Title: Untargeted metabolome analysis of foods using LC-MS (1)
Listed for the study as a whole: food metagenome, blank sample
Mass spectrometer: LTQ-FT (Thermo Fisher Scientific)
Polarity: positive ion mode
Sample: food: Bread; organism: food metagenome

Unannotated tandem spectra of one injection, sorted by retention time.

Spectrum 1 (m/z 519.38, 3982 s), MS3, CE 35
183.9879 93
184.9082 39
501.3457 999

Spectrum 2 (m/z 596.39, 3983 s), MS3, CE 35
430.0971 11
436.3873 19
477.4139 13
479.0541 10
506.8895 16
519.1931 14
523.2886 596
524.4088 368
525.6561 13
536.2645 51
537.3082 999
538.3456 323
550.4133 79
551.3181 208
552.2940 155
553.3903 34
577.4311 10
578.4684 62
579.5193 14
581.4352 136
582.4355 51

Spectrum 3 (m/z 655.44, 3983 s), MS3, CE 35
265.2997 27
523.6044 27
567.9529 11
577.5712 11
582.3548 72
583.1586 11
595.3658 292
596.4515 999
597.5265 52
604.6830 13
637.3718 308

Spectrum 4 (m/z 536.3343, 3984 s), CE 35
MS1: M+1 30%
500.4638 40
518.3306 999

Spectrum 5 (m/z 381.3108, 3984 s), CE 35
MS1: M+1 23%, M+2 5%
345.1993 18
363.2748 999
364.1420 26

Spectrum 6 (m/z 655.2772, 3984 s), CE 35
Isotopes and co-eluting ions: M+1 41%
523.4101 67
524.4014 32
537.3493 49
538.4850 13
552.3930 14
565.3024 14
566.3922 15
577.3674 41
578.4268 19
581.6886 17
582.3148 94
583.4711 112
584.4343 22
595.5533 280
596.3796 999
597.3643 412
609.3547 19
637.3788 358
638.5040 102
640.4605 20

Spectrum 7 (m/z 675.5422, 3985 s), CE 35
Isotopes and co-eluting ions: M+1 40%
265.1900 34
338.9716 40
345.2319 113
346.8831 37
351.2531 51
366.3063 44
391.7507 46
413.4630 65
429.5236 42
449.0839 65
478.6790 20
485.8969 42
486.9345 56
515.3001 103
530.8658 30
534.2217 55
535.4386 39
545.2283 72
577.6275 160
583.1804 66
587.5508 49
620.6592 28
621.5514 53
638.7814 18
647.9661 135
657.3113 999
658.3248 47

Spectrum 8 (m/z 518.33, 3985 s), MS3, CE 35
184.0117 233
500.4492 999

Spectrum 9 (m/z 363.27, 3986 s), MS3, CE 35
129.1411 12
173.1947 12
205.8557 18
229.1623 10
247.3388 16
256.0641 12
257.1923 258
261.1917 16
274.3235 25
276.3274 13
278.7793 10
291.9390 11
317.4478 16
328.3356 242
345.3178 999
346.3328 626

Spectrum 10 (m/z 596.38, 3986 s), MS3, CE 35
269.4951 21
274.3229 17
445.4445 11
523.3334 579
524.3655 248
525.3343 42
536.4893 52
537.4195 999
538.3914 336
550.5977 23
551.4908 209
552.5167 144
567.2546 17
568.7730 21
577.4063 33
578.3680 68
579.3690 14
581.3985 145
582.3504 55

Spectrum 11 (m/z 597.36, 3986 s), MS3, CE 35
416.5381 11
419.6082 14
420.5208 13
444.5614 16
479.4803 38
483.2170 10
489.4883 14
492.6404 12
496.5175 14
508.4520 11
523.3044 312
524.4570 527
537.3104 322
538.3047 999
538.9833 11
551.3739 79
552.4071 286
553.2776 20
564.4019 11
566.2081 12
578.2020 11
579.3749 65
581.3215 88
582.4231 203

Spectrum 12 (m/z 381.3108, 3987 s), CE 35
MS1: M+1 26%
345.1721 15
363.3040 999
371.8282 10

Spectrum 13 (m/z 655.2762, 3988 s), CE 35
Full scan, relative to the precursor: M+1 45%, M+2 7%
523.3698 58
524.3504 22
537.4675 28
538.5468 19
551.5266 13
565.3741 30
577.4302 65
578.4020 26
581.6522 28
582.4535 147
583.4302 112
584.3571 16
595.3736 182
596.3945 999
597.4774 381
637.3754 355
638.4032 122
640.4958 13

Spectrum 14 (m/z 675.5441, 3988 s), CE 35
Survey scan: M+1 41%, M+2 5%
185.8944 67
289.0524 25
335.0375 69
360.9603 229
391.2833 88
443.1205 62
492.9070 185
493.5315 62
514.1337 103
562.2758 166
567.3652 325
572.0558 115
577.5259 300
596.7227 74
600.8013 162
601.4321 54
605.9764 53
610.7545 373
615.5967 194
629.2733 54
632.4655 186
639.4097 65
647.2698 70
657.1435 999
657.8549 264

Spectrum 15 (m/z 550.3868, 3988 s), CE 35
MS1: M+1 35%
184.0108 173
478.0258 26
489.2067 15
492.6813 28
526.4891 22
532.4075 999
533.0546 22

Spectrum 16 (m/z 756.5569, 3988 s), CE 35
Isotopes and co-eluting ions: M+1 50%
308.6696 72
384.1625 224
405.3112 209
429.1367 84
474.3065 102
482.4794 500
510.3810 203
548.4399 57
568.5899 269
585.2673 476
595.3233 79
602.2083 374
627.7675 134
631.2271 390
631.8340 155
656.1977 674
676.4768 999
702.2314 102
709.4199 683
711.9346 95
717.9185 125
728.9946 290
732.1746 507
733.6581 97
742.0366 290

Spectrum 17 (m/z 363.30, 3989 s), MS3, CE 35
229.3456 24
257.2283 267
274.2564 11
318.3651 12
327.1725 19
328.3669 164
345.3075 999
346.4181 442

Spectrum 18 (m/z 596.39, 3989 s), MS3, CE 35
238.0663 25
355.0298 24
430.5277 49
464.6429 31
479.5703 43
493.5609 11
507.6118 64
522.7967 61
523.4276 822
524.4466 343
537.2396 999
538.3812 472
548.6443 33
550.6983 37
551.3881 133
552.5057 309
562.9426 22
577.4435 21
578.7394 53
581.3821 226
582.3168 19

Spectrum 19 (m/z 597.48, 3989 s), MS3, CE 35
464.4796 21
480.4759 16
494.4214 22
523.4457 88
524.4051 610
537.2407 97
538.3667 999
551.7505 39
552.5226 165
553.4272 25
581.5363 72
582.4475 120

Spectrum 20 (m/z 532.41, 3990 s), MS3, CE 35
162.9109 23
240.2580 24
261.4145 29
293.5190 67
337.3624 33
371.6066 35
394.8086 21
473.3190 999
488.7509 25
489.5599 61
496.2110 31
514.2390 65

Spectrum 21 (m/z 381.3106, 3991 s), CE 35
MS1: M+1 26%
363.2816 999

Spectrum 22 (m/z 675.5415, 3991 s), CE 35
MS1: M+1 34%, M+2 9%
370.4480 57
401.2103 41
403.1356 99
420.9000 112
513.1296 31
549.3635 49
567.8126 229
580.1085 60
585.5956 67
601.2997 89
613.3032 47
614.6980 56
635.2343 790
657.5367 999

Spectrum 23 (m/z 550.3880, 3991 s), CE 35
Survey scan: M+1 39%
184.0792 109
388.4034 10
435.2102 13
510.4404 15
532.5325 999

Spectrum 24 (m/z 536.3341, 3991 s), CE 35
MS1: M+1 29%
212.9750 10
371.3847 39
435.2673 11
460.8943 19
470.8248 13
496.3879 14
497.2476 62
501.2880 12
502.5587 49
518.5057 40
519.1827 24
520.3913 999
521.1978 22
526.2979 18
529.3128 29

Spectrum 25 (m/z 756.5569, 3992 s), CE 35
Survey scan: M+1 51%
362.6982 81
369.0389 152
405.1954 74
422.9659 358
425.9990 62
427.4926 64
464.6622 330
470.5311 122
496.2618 56
521.1610 317
545.5598 181
547.2002 187
564.6288 87
595.0640 999
601.0848 62
601.7245 56
613.2578 80
634.3768 117
635.3047 224
671.6656 135
726.2534 74
732.8304 467
737.3965 323
738.5607 61
739.6196 277

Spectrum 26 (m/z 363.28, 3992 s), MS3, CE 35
193.0325 11
208.0469 15
231.0131 15
248.3101 19
257.2109 286
274.3272 17
318.4536 17
328.3245 212
345.2918 999
346.4168 568

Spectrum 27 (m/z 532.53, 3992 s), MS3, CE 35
163.1176 26
165.9718 17
180.4858 31
251.1969 26
293.4662 52
330.9286 19
349.1606 28
473.3702 999
489.8503 11
513.9044 57
515.0540 11
517.4947 18

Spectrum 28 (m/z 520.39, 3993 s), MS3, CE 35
184.0274 82
185.1713 172
263.1192 28
375.6410 22
433.0469 19
500.6793 58
502.4710 999

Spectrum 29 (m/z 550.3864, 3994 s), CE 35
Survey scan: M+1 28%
181.2171 12
184.0981 87
258.0242 20
388.1782 24
410.3690 11
463.5394 14
492.3929 14
515.0001 12
520.3228 16
521.7121 17
532.4136 999
533.1205 14

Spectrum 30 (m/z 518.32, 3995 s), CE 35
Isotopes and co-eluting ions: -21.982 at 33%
184.0857 166
216.1734 16
287.2364 38
331.2198 18
374.6970 31
375.3107 28
423.3815 32
433.0943 17
443.7025 48
457.5141 30
468.8314 24
477.1972 16
481.4153 62
482.4930 14
500.4366 999
501.3440 43

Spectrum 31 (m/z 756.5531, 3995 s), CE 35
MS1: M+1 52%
335.3995 216
392.8136 147
422.0668 68
423.3947 484
495.9282 115
500.3998 118
502.5277 259
521.2541 409
528.4170 124
540.1773 90
563.7696 271
565.1917 255
568.4621 199
581.4911 66
595.1069 999
606.6246 102
612.3151 117
628.6046 164
672.9955 148
685.8456 66
691.2634 764
691.9880 150
697.0836 93
737.0916 336
737.9070 529
739.0188 131
740.9177 756

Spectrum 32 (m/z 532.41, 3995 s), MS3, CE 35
162.9716 21
165.7112 18
181.1170 20
183.9318 17
275.3586 13
293.3655 28
349.2463 60
362.6176 17
407.5652 32
473.4122 999
488.6869 24
504.3572 16
514.6734 88

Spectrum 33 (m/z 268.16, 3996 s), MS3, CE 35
212.0551 999
251.9719 26

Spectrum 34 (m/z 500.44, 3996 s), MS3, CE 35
181.0716 158
203.2424 185
205.3047 32
210.4141 192
243.4842 95
262.4633 180
317.2703 133
376.5799 154
441.4266 999
464.3062 59

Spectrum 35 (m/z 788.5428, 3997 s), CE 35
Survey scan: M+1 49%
350.1237 12
603.5995 999
758.5007 10
773.9811 26

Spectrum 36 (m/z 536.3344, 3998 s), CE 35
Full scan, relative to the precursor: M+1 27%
184.0364 109
314.0386 19
367.4379 11
386.1569 12
409.4290 17
480.2794 11
493.7126 17
501.7096 24
516.1536 15
518.3603 22
520.4417 999
523.4791 15
529.5110 21

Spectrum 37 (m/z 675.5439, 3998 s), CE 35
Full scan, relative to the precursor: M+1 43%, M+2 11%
283.2233 220
300.2968 140
352.3886 164
463.3485 210
556.1588 999
588.8766 455
605.2203 263
656.2746 118
658.1076 725

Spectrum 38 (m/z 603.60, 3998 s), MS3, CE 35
198.9346 65
227.1681 150
233.9290 127
234.7715 405
237.4430 179
263.2781 112
265.1491 999
285.6194 179
319.6475 190
389.2281 44
529.5408 252
547.4434 86

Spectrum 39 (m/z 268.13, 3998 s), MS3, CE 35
212.1324 999
252.1114 79

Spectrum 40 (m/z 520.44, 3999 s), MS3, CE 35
180.9871 10
184.1463 352
185.1950 11
186.0064 85
337.1643 68
396.1187 25
443.2972 18
461.5480 22
500.4282 99
502.4727 999

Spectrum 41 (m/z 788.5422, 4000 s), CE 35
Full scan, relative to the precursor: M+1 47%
603.5270 999
604.2745 11
690.7569 17
727.4036 15
757.0853 13
770.4517 23

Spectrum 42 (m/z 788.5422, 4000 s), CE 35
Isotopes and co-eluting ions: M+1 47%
510.4888 14
601.2534 14
603.5473 405
604.6388 999
649.4677 18
660.4283 28
690.9954 11
725.7886 10
735.1100 67

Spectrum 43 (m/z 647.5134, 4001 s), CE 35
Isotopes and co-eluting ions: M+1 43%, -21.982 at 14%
167.9719 70
184.1393 999
275.2677 146
312.7688 82
331.9694 67
332.9103 258
387.1454 143
457.1449 37
491.2090 143
492.9749 40
507.0381 89
509.4205 335
527.2968 108
554.9257 124
572.0754 78
601.3760 51
609.8346 141
611.5004 93
617.7608 110
625.5961 189
629.7129 961
630.4693 114

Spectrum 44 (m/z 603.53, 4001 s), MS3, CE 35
181.1904 128
193.2015 82
244.9135 111
249.3929 221
263.3514 827
265.2226 999
267.3922 148
283.5399 196
319.7356 150
320.9299 102
335.4828 80
339.5848 186
341.1218 405
341.7249 562
342.3495 192
392.7194 217
529.6303 71

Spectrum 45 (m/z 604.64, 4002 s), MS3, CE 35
200.0198 328
221.2210 999
263.2887 178
266.4683 222
319.3264 327
320.3849 90
406.3091 510
530.5405 526

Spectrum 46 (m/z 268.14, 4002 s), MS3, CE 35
149.1764 12
156.0916 18
212.0987 999
225.1358 26
252.0383 49

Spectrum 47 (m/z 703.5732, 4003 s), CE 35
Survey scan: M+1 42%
373.3445 15
395.4865 49
447.2243 108
505.3093 16
507.0908 19
515.3141 19
560.9828 27
577.5801 16
626.4358 105
647.1676 25
659.4427 39
685.5809 999
701.2111 26

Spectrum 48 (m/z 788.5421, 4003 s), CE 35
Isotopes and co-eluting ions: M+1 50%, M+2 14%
599.4764 14
603.5410 999
682.2562 11
707.7635 22
730.1823 39
745.5163 11
754.4603 51
769.1809 16
770.3650 16

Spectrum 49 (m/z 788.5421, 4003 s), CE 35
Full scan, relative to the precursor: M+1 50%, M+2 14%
272.8065 15
283.3170 17
507.1631 10
527.1403 21
533.6134 11
571.4246 29
579.4407 20
603.6719 315
604.6708 999
632.2368 22
635.2798 12
641.0989 11
647.3311 10
690.6919 10
693.8806 20
703.4237 19
771.3068 19
773.9545 28
774.8911 25

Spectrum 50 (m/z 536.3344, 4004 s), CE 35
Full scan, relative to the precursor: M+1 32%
371.8323 16
477.5115 13
501.4905 24
505.7057 10
517.8619 19
518.7975 115
519.4088 999

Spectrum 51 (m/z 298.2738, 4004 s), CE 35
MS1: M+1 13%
245.2241 16
263.1974 23
280.2556 999
